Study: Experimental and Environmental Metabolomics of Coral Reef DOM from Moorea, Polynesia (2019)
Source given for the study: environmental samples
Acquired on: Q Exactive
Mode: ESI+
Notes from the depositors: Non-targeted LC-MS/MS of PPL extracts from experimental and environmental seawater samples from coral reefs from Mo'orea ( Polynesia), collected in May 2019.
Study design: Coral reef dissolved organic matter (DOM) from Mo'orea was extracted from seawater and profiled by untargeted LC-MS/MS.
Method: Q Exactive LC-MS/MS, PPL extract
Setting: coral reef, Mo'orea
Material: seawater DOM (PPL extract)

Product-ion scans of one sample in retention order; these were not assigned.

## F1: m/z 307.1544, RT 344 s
- +++, > 25 %: 119.0857 131.0857 135.0806 145.1013 157.1015 163.0756 177.0913 197.1327 225.1279 243.1384 261.1499 271.1342 289.1460 307.1564

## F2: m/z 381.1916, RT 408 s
- +++, > 25 %: 97.0650 107.0857 109.0650 115.0756 171.1171 257.1543 299.1644 303.1596 317.1752 345.1706 346.1735 363.1813 364.1830 381.1870

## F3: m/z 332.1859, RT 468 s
- +++, > 25 %: 106.0865 332.1884
- ++, 5–25 %: 95.0857 97.0651 99.0442 107.0858 109.1013 127.0755 133.1013 202.1265 237.1488 265.1442 297.1740 314.1804

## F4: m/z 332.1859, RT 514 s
- +++, > 25 %: 81.0705 95.0856 107.0858 109.1014 121.1013 314.1791 315.1601 332.1889
- ++, 5–25 %: 93.0700 99.0442 119.0858 145.1013 269.1544 297.1489
